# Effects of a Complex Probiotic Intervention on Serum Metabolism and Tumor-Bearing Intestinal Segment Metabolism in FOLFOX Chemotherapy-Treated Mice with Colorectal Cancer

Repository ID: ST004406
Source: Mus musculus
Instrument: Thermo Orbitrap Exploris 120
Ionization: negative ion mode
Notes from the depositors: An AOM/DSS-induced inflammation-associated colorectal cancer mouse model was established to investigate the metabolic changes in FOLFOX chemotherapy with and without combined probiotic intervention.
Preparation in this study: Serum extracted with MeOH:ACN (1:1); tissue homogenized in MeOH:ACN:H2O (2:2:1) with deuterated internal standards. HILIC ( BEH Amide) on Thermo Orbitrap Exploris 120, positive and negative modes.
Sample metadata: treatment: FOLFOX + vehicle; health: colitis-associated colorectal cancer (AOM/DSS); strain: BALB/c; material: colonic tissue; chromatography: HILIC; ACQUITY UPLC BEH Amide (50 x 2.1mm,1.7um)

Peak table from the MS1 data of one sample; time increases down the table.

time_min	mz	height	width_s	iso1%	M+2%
0.21	666.057	1.7e6	3	46	-
0.21	213.975	1.2e6	2	-	-
0.21	183.926	3.8e5	2	-	-
0.22	547.305	1.8e6	2	-	-
0.22	188.985	1.7e6	2	-	-
0.22	549.284	1.6e6	2	-	-
0.22	337.037	1.1e6	2	-	-
0.22	563.279	1.1e6	2	-	-
0.22	381.027	7.5e5	5	-	-
0.22	350.124	4.9e5	3	-	-
0.22	378.155	4.5e5	3	-	-
0.22	221.972	2.0e5	3	-	-
0.23	364.996	1.6e6	3	-	-
0.23	425.256	1.5e6	3	-	-
0.23	307.157	1.4e6	4	-	-
0.23	200.060	1.0e6	3	-	-
0.23	174.986	1.0e6	3	-	-
0.23	353.213	9.2e5	3	-	-
0.23	250.144	8.1e5	2	-	-
0.23	298.001	7.9e5	3	-	-
0.23	269.045	7.6e5	3	-	-
0.23	426.133	7.4e5	4	-	-
0.23	245.011	3.8e5	3	-	-
0.24	126.904	1.8e6	4	-	-
0.24	323.167	1.3e6	4	-	-
0.24	410.160	1.3e6	2	-	-
0.24	469.281	6.8e5	3	-	-
0.24	483.313	5.0e5	3	-	-
0.24	261.006	4.4e5	3	-	-
0.24	204.980	2.2e5	3	-	-
0.25	188.001	1.4e6	3	-	-
0.25	574.448	1.2e6	3	-	-
0.25	275.022	7.3e5	4	-	-
0.26	240.058	1.4e6	3	-	-
0.26	224.026	1.1e6	3	-	-
0.26	236.095	9.7e5	3	-	-
0.26	225.024	9.5e5	3	-	-
0.26	537.323	8.0e5	3	-	-
0.26	355.194	7.1e5	2	-	-
0.26	353.032	5.7e5	4	-	-
0.28	341.178	1.1e6	2	-	-
0.28	276.028	1.1e6	8	-	-
0.29	82.954	1.1e6	3	-	-
0.30	121.029	1.7e6	5	-	-
0.30	387.325	1.3e6	3	-	-
0.30	606.377	1.1e6	3	-	-
0.31	591.533	1.8e6	2	-	-
0.31	637.514	1.6e6	3	-	-
0.31	311.294	1.6e6	3	-	-
0.31	297.278	1.5e6	5	-	-
0.31	714.505	1.5e6	3	-	-
0.31	1086.806	1.2e6	4	-	-
0.31	75.808	8.2e5	5	-	-
0.31	786.505	8.1e5	4	-	-
0.31	336.298	7.8e5	4	-	-
0.32	871.579	1.1e6	3	-	-
0.33	365.266	8.3e5	4	-	-
0.33	203.045	7.7e5	7	-	-
0.33	283.056	6.1e5	3	-	-
0.34	379.223	1.2e6	4	-	-
0.34	162.939	6.4e5	6	-	-
0.34	425.208	6.0e5	5	-	-
0.34	206.081	5.7e5	5	-	-
0.34	156.004	4.9e5	10	-	-
0.35	340.116	1.4e6	3	-	-
0.35	485.274	1.4e6	9	34	-
0.35	279.215	1.2e6	7	-	-
0.35	604.361	1.1e6	5	-	-
0.35	388.209	9.6e5	4	-	-
0.35	154.036	9.1e5	5	-	-
0.35	401.233	5.8e5	5	-	-
0.35	366.224	5.5e5	3	-	-
0.35	200.049	5.2e5	7	-	-
0.35	602.345	5.1e5	3	-	-
0.35	130.087	4.3e5	44	-	-
0.36	423.219	1.8e6	4	-	-
0.36	379.250	1.6e6	5	31	-
0.36	399.219	1.6e6	4	-	-
0.36	799.544	1.4e6	5	-	-
0.36	629.453	1.3e6	3	-	-
0.36	409.234	1.2e6	5	-	-
0.36	412.209	1.0e6	4	-	-
0.36	241.020	9.7e5	4	-	-
0.36	269.044	9.1e5	4	-	-
0.36	428.182	8.1e5	4	-	-
0.36	459.257	7.8e5	5	-	-
0.36	343.263	7.6e5	3	-	-
0.36	196.977	6.7e5	3	-	-
0.36	844.517	6.2e5	3	-	-
0.36	404.182	5.9e5	3	-	-
0.36	427.177	5.8e5	3	-	-
0.36	767.484	5.7e5	4	-	-
0.36	427.250	5.3e5	3	-	-
0.36	134.894	5.1e5	11	-	-
0.36	606.456	4.9e5	3	-	-
0.36	100.933	4.5e5	3	-	-
0.36	870.533	4.3e5	3	-	-
0.36	647.440	4.2e5	3	-	-
0.36	466.306	3.1e5	4	-	-
0.36	311.285	3.0e5	3	-	-
